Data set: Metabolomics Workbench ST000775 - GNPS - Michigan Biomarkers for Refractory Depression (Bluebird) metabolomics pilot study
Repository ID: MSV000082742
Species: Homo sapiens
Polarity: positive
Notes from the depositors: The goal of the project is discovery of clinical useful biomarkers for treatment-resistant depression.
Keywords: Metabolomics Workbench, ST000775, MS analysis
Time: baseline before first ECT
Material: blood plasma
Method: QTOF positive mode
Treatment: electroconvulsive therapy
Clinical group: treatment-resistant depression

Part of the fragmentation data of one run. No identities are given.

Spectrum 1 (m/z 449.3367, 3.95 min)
# mass/charge|Relative intensity
449.336|100
59.062|66
431.354|25
195.030|9
116.968|9
196.038|6
403.364|5

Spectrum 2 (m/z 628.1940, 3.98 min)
# mass/charge|Relative intensity
371.100|100
355.069|90
628.191|59
445.118|26
223.063|24
267.001|21
281.050|19
341.021|19
429.086|16
297.085|7
593.152|7
207.031|7
611.154|4
285.010|3
149.045|3
73.048|3
617.166|2
389.102|2

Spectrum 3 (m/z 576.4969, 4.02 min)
# mass/charge|Relative intensity
559.471|100
279.231|68
576.495|67
541.452|12
447.353|4
523.469|3
187.145|3
137.133|3
95.086|3
223.172|2
261.217|2
363.247|2
151.146|2
109.101|2
209.155|2
161.132|2
445.356|2
123.117|2

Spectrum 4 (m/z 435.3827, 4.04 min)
# mass/charge|Relative intensity
314.986|100
195.034|45
235.058|20
351.177|17
59.065|16
400.322|13
224.148|13
375.021|13
312.962|12
418.325|9
121.101|7
374.993|6
184.064|6
70.086|6
100.112|4

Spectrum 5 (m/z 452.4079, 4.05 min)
# mass/charge|Relative intensity
417.372|100
435.378|51
239.149|26
258.281|5
133.084|5
435.419|4
207.183|3
69.072|3
167.140|3
119.087|2
93.065|2
89.059|2
83.086|2
81.071|2
59.064|2
121.109|1

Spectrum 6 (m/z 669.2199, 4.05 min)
# mass/charge|Relative intensity
669.227|100
59.062|23
616.202|8
549.134|5

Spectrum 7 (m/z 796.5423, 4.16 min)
# mass/charge|Relative intensity
796.545|100
184.072|13
778.547|10
738.507|5
613.488|1
737.440|1
736.336|1
637.497|1
778.513|1
736.238|1
637.472|1
613.463|1
736.204|1
616.197|1
778.587|1
793.987|1
794.031|1
778.480|1

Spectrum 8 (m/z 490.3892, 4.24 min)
# mass/charge|Relative intensity
100.112|100
83.089|34
195.043|23
473.268|15
455.342|14
432.348|14
367.369|13
238.080|8
216.131|7
196.040|5
55.061|4
87.042|3

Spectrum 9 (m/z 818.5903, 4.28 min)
# mass/charge|Relative intensity
818.583|100
800.576|26
184.072|14
815.956|1
759.436|1
185.075|1
759.464|1

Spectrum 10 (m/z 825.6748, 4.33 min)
# mass/charge|Relative intensity
541.393|100
825.676|67
808.649|30
175.133|8
233.174|7
291.222|5
117.092|4
349.256|4
807.567|2
407.306|2
184.071|2
632.159|1
807.536|1
632.181|1

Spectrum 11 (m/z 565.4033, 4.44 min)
# mass/charge|Relative intensity
371.054|100
565.402|50
195.036|25
329.007|14
310.995|5
427.299|4
353.046|3
283.204|3
268.953|3
116.969|3
361.253|3
485.339|2
133.102|2
145.100|2
419.299|1
547.389|1
295.205|1
335.236|1

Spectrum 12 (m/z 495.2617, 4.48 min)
# mass/charge|Relative intensity
495.258|100
453.213|60
327.081|45
413.260|34
411.171|34
369.134|27
374.987|24
375.007|21
369.118|20
301.076|20
59.064|19
390.978|16
434.894|14
435.059|14
301.303|14
290.907|14
432.933|11
217.016|10

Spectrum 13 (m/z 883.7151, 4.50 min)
# mass/charge|Relative intensity
599.432|100
883.719|80
866.686|31
175.132|7
233.175|6
291.217|4
117.091|4
349.259|3
407.302|2
465.342|1
597.521|1

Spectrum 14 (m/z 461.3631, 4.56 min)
# mass/charge|Relative intensity
461.361|100
443.352|86
419.348|28
177.054|27
179.069|19
415.358|12
149.058|11
425.345|9
191.107|6
195.035|6
233.116|6
219.099|5
444.270|5
403.398|5
376.279|5
397.359|5
444.393|4
401.331|4

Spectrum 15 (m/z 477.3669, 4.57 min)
# mass/charge|Relative intensity
477.365|100
436.306|54
59.063|51
195.033|33
460.259|24
460.285|20
376.295|13
436.329|12
151.040|7
234.893|7
139.126|7
312.209|4
139.131|3
376.277|2
89.058|2

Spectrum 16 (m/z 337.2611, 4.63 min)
# mass/charge|Relative intensity
279.095|100
59.063|45
337.264|33
195.036|25
277.027|21
201.047|18
216.952|13
196.039|9
174.924|9
143.078|8
201.041|6
237.078|3

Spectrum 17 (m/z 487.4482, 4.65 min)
# mass/charge|Relative intensity
445.366|100
487.448|29
59.064|27
427.009|26
165.090|18
324.914|18
427.371|17
427.345|13
445.015|9
151.076|8
443.942|7
426.987|7
409.352|7
213.126|6
229.173|3
179.072|3
161.101|3
151.085|3

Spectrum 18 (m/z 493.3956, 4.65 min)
# mass/charge|Relative intensity
420.235|100
59.065|87
476.310|68
364.167|52
239.002|42
433.023|37
251.039|12
308.118|10
432.996|8
364.215|7
363.173|7
252.047|6
195.039|5

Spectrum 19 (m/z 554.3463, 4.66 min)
# mass/charge|Relative intensity
217.017|100
554.354|46
371.105|29
355.070|23
223.059|9
281.072|7
281.050|7
207.034|6
477.372|6
537.141|5
371.136|4
478.354|4
297.086|4
267.000|4
355.111|3
436.315|3
537.342|3
195.101|2

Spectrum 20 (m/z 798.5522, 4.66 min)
# mass/charge|Relative intensity
798.561|100
780.550|19
184.072|14
522.334|1
411.044|1
796.006|1
185.897|1
795.975|1

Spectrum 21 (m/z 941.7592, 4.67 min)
# mass/charge|Relative intensity
657.474|100
941.761|83
924.732|32
175.133|7
233.173|5
291.219|4
117.090|4
349.254|4
407.300|2
465.329|2
59.050|1
523.385|1

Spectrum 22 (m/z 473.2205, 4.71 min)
# mass/charge|Relative intensity
417.158|100
473.220|42
361.096|13
147.020|13
165.030|6
305.033|6
229.001|6
147.117|5
210.992|4
159.020|2
117.010|2
335.175|2
387.148|1
225.067|1
215.082|1
57.072|1
223.052|1
279.114|1

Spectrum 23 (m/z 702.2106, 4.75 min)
# mass/charge|Relative intensity
702.212|100
355.069|70
371.101|59
429.088|47
445.119|43
341.017|33
281.050|23
266.999|14
223.063|13
667.178|12
643.290|10
297.082|10
644.296|8
207.033|5
651.137|3
315.097|3
685.185|2
519.127|2

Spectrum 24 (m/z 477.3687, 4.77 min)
# mass/charge|Relative intensity
417.159|100
335.177|62
361.098|40
279.115|30
271.205|18
223.054|15
305.035|14
215.142|12
159.081|5
213.163|4
241.063|4
243.171|3
477.364|3
205.042|3
193.042|3
147.117|3
59.064|2
228.999|2

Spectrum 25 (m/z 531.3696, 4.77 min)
# mass/charge|Relative intensity
531.363|100
59.064|24
473.416|12
195.040|12
337.152|5

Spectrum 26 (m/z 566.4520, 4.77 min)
# mass/charge|Relative intensity
566.451|100
510.188|19
454.124|5
104.110|4
223.051|4
453.126|3
509.186|3
224.057|2
184.071|2
279.109|1
280.128|1
335.180|1
398.078|1
272.204|1
510.231|1
564.652|1
184.081|1
216.155|1

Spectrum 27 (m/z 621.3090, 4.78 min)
# mass/charge|Relative intensity
621.306|100
509.183|56
565.245|37
453.122|20
279.114|12
335.177|12
223.052|12
271.206|9
433.152|5
397.060|4
215.143|4
241.062|2
297.124|2
243.174|2
241.195|1
213.164|1
377.092|1
159.080|1

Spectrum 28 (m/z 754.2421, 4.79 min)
# mass/charge|Relative intensity
621.308|100
694.349|76
621.275|17
443.817|14
133.100|13
134.126|8
737.262|6
695.257|6
134.091|5

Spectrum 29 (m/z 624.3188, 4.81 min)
# mass/charge|Relative intensity
624.317|100
512.192|19
568.255|17
511.191|13
567.249|5
455.117|3
224.054|3
281.120|3
456.125|2
280.120|2
337.183|2
336.186|2
510.193|2
456.145|2
272.208|2
338.186|2
455.139|2
454.125|2

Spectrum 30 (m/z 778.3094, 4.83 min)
# mass/charge|Relative intensity
719.270|100
778.309|22
737.277|8
644.307|6
737.228|4
720.277|4
643.294|3
621.301|2
720.316|2
603.186|2
760.499|2
737.331|2
720.248|1
674.218|1
616.202|1
761.344|1
698.535|1
698.581|1

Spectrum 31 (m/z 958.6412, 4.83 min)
# mass/charge|Relative intensity
621.306|100
958.637|40
565.245|10
509.183|6
338.341|4
335.171|3
338.143|2
453.119|2
337.145|1
271.206|1

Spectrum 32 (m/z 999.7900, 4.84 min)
# mass/charge|Relative intensity
715.517|100
999.799|99
982.770|23
233.173|7
175.135|6
689.931|6
291.221|5
407.306|5
689.414|4
715.578|4
643.289|4
982.816|4
523.388|3
279.095|3
645.286|3
982.845|3
465.341|3
644.314|3

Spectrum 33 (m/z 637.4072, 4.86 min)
# mass/charge|Relative intensity
621.309|100
565.243|26
509.183|26
453.123|8
335.181|6
279.116|5
271.206|3
581.235|3
620.284|2
223.053|2
525.166|2
622.316|2
619.338|2
215.141|1
510.207|1
433.156|1
397.051|1

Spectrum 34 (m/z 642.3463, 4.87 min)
# mass/charge|Relative intensity
625.319|100
642.347|15
569.259|12
513.194|12
512.194|11
568.255|6
624.315|5
511.190|4
457.133|3
456.124|2
337.185|2
455.128|2
280.118|1
225.057|1
338.185|1
336.187|1
281.120|1
567.250|1

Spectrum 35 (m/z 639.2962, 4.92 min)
# mass/charge|Relative intensity
622.310|100
510.188|27
566.249|24
509.184|11
454.126|7
336.180|5
565.245|5
453.121|4
621.306|4
223.052|4
335.177|4
279.115|4
280.118|3
272.209|3
271.205|3
224.056|2
620.319|1
215.143|1

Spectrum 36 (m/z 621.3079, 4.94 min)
# mass/charge|Relative intensity
621.307|100
509.183|33
565.243|20
453.121|10
279.115|6
223.052|6
335.175|5
271.206|4
433.155|3
397.054|2
215.144|1
297.124|1
377.095|1
241.197|1
243.174|1
619.311|1
241.063|1

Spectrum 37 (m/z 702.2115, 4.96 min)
# mass/charge|Relative intensity
702.209|100
355.070|67
371.095|60
184.073|56
445.119|54
429.091|47
341.020|40
281.051|25
223.060|20
667.165|18
312.329|17
463.131|16
266.996|13
644.289|10
651.131|8
643.312|8
297.085|7
299.066|6

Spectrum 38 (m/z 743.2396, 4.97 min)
# mass/charge|Relative intensity
743.241|100
639.164|24
59.062|16
725.542|8
699.297|5
104.126|1

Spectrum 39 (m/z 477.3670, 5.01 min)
# mass/charge|Relative intensity
477.371|100
59.063|57
417.158|11
361.100|7
335.178|6
279.111|5
417.342|4
223.046|4
445.370|4
195.036|4
239.137|4
460.282|3
305.033|2
475.858|2
460.312|2
459.374|2
271.202|2
237.076|2

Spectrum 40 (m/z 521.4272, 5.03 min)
# mass/charge|Relative intensity
521.430|100
59.064|31
417.166|31
417.149|17
195.034|14
361.085|11
504.338|6
116.967|4
305.030|2
279.114|2
117.005|2
401.173|2
135.025|2
147.017|2
210.992|2
181.090|1
335.209|1
327.190|1

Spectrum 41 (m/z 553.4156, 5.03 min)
# mass/charge|Relative intensity
59.063|100
433.052|62
535.477|22
195.039|20
493.303|10
381.262|9
473.358|7
493.050|6
321.198|6
391.334|3
163.118|2
117.097|2

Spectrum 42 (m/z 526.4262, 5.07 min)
# mass/charge|Relative intensity
526.430|100
485.364|46
327.203|36
327.231|9
177.114|9
466.190|9
423.988|8
313.276|7
444.424|6
133.086|5
283.170|3
509.416|2
89.060|2
163.136|1

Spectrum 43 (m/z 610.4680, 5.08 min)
# mass/charge|Relative intensity
431.387|100
610.461|54
165.093|47
355.071|18
593.442|14
270.314|10
327.139|6
593.159|5
593.482|5
401.002|3
355.100|2
130.120|2
195.037|2
145.051|2

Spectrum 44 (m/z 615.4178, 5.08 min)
# mass/charge|Relative intensity
615.419|100
556.160|10
553.315|8
416.256|7
195.030|7
270.312|6
452.358|5
237.094|5
421.262|5
116.965|5
556.193|4
390.951|3
89.059|2
196.042|2
133.086|2

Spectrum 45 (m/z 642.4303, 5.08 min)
# mass/charge|Relative intensity
625.403|100
642.432|60
430.402|17
195.042|13
105.070|12
385.300|9
601.453|8
625.611|7
448.407|7
448.427|4
447.393|4
519.335|4
83.053|4
467.377|3
429.390|3
448.396|2
95.049|2
601.427|2

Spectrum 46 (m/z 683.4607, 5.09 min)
# mass/charge|Relative intensity
683.460|100
623.311|7
666.466|6
59.062|6
623.351|4
622.292|4
489.411|4
494.404|3
489.953|2
561.359|1
500.463|1
383.277|1
681.280|1
253.090|1
237.082|1
116.965|1

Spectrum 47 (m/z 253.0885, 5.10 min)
# mass/charge|Relative intensity
195.036|100
116.968|64
59.063|37
253.089|12
134.979|6
152.989|3
114.953|3
88.937|2

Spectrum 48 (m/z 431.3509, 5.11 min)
# mass/charge|Relative intensity
237.082|100
195.035|82
431.352|59
116.967|20
167.071|12
134.977|4
207.109|3
413.347|2
189.091|2
348.965|2
165.089|2
416.362|2
231.136|1
177.091|1
114.955|1
413.333|1
69.070|1
152.987|1

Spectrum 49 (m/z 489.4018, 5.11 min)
# mass/charge|Relative intensity
237.082|100
489.404|90
428.395|35
195.039|35
431.342|31
59.063|24
428.381|22
431.124|19
429.372|19
116.965|18
223.050|14
431.356|10
431.161|10
429.217|10
429.258|10

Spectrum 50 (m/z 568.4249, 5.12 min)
# mass/charge|Relative intensity
568.432|100
476.353|16
510.315|11
337.252|7
338.256|5
145.105|4
486.371|3
486.384|3
235.142|3
383.329|3
319.247|3
159.122|2
200.157|2
197.137|2
95.055|2
354.255|2
335.250|2
143.095|2

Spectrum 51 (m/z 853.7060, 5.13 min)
# mass/charge|Relative intensity
541.393|100
853.713|81
836.691|35
835.612|13
616.180|12
233.175|6
697.510|6
117.092|6
836.644|6
175.130|6
184.076|6
291.218|5
697.533|4
557.163|3
654.415|2
638.472|2
59.050|2
836.490|2

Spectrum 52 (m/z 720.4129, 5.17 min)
# mass/charge|Relative intensity
720.412|100
514.459|22
616.182|21
100.114|9
674.222|7
184.072|6
617.412|6
617.390|5
616.215|3
697.499|2
678.156|2
638.425|2
638.451|2
621.328|2
514.416|2
509.190|2
474.469|1
430.375|1

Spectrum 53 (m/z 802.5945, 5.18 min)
# mass/charge|Relative intensity
784.580|100
184.073|25
608.467|11

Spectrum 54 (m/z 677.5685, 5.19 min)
# mass/charge|Relative intensity
184.074|100
185.077|34
186.077|17
617.179|12
659.540|4
125.000|3
675.376|2
86.098|1
616.175|1

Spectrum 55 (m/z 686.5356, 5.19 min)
# mass/charge|Relative intensity
675.543|100
184.073|41
638.456|39
514.464|27
686.526|17
492.479|6
676.542|5
515.450|3
474.466|3
146.985|2
676.565|2
636.410|1
125.002|1
657.548|1
657.012|1
86.096|1

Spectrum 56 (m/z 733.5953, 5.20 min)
# mass/charge|Relative intensity
675.542|100
184.073|36
733.592|11
657.531|1

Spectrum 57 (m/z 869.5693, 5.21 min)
# mass/charge|Relative intensity
675.542|100
184.073|23
869.565|21
811.214|3
811.185|1

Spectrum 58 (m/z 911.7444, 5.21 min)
# mass/charge|Relative intensity
599.432|100
911.744|79
894.708|20
894.738|14
175.133|8
675.562|6
117.092|4
233.181|4
717.566|4
697.521|4
233.168|3
349.253|3
291.223|3
291.208|2
675.528|2
875.596|2
697.558|1

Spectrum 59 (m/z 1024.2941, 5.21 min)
# mass/charge|Relative intensity
1024.303|100
675.551|98
638.453|80
697.535|40
676.554|35
697.514|31
184.073|28
830.190|28
639.457|21
698.543|15
697.480|15
698.512|12
1006.641|11
676.531|10
514.456|10
639.481|9
830.174|6
675.580|4

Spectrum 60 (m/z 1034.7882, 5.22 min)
# mass/charge|Relative intensity
697.522|100
638.441|19
514.461|12
638.472|9
616.174|8
698.524|5
840.579|4
698.501|4
840.191|3
913.474|2
840.591|2
698.549|2
697.576|2
184.071|1

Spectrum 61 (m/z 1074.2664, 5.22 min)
# mass/charge|Relative intensity
697.525|100
1074.273|37
1043.277|22
638.427|18
1042.807|12
698.522|7
697.558|6
698.569|5
1043.242|3

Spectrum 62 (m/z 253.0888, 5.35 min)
# mass/charge|Relative intensity
195.036|100
116.968|69
59.064|37
253.091|9
134.978|6
88.938|3
152.989|3
114.953|3

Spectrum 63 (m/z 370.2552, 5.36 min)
# mass/charge|Relative intensity
370.258|100
361.254|31
162.947|28
262.252|23
353.343|12
180.957|9
118.920|8
86.098|7
240.035|7
222.021|5
222.033|2
361.740|2
355.257|2
340.720|2
136.933|2
116.967|2
55.060|1
83.085|1

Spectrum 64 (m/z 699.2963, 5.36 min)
# mass/charge|Relative intensity
639.172|100
184.076|70
657.167|55
639.222|47
595.164|30
595.191|23
657.187|16
522.142|14
515.501|14
657.136|8
195.042|6

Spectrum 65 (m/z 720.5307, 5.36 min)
# mass/charge|Relative intensity
720.533|100
500.482|11
518.497|9
690.996|6
184.075|5
680.435|4
461.799|3
616.189|2
616.160|2
628.998|1
262.250|1
680.401|1
280.264|1
346.014|1
100.116|1
680.463|1
654.412|1
636.407|1

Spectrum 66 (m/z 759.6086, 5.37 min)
# mass/charge|Relative intensity
701.558|100
184.074|31
759.598|16
683.545|1

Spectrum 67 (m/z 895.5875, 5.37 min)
# mass/charge|Relative intensity
701.558|100
895.580|21
184.074|20
683.539|1

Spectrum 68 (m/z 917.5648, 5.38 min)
# mass/charge|Relative intensity
723.537|100
664.467|15
917.567|10
540.475|6

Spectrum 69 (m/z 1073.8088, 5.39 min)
# mass/charge|Relative intensity
723.540|100
1073.820|42
664.469|21
540.472|6
724.545|3
707.549|3
665.453|2
1011.452|1
724.573|1

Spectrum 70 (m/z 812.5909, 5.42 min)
# mass/charge|Relative intensity
754.537|100
812.594|43
618.180|36
184.074|19
617.179|11
616.166|4
559.164|3
794.594|2
627.542|2
723.541|2
703.516|1
795.588|1
627.523|1
623.494|1
558.169|1

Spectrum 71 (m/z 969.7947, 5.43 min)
# mass/charge|Relative intensity
657.479|100
969.785|97
952.768|34
845.460|11
723.525|8
761.472|7
233.178|7
291.214|5
175.130|5
884.550|4
465.353|4
952.699|3
909.484|3
909.509|3
425.310|2
117.089|2
723.578|2
907.467|2

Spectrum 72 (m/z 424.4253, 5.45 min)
# mass/charge|Relative intensity
59.062|100
424.423|73
239.146|30
364.257|24
407.329|16
149.025|10
133.084|9
355.255|6
364.762|6
230.244|6
89.062|4
364.192|4
407.370|4
195.045|4
389.323|3
350.285|3
177.112|2
153.001|2

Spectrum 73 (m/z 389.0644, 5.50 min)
# mass/charge|Relative intensity
195.036|100
116.968|27
371.053|24
389.065|8
134.979|4
152.988|2
329.010|1

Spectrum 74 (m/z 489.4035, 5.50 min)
# mass/charge|Relative intensity
489.404|100
59.063|38
431.350|11
167.071|1
487.846|1
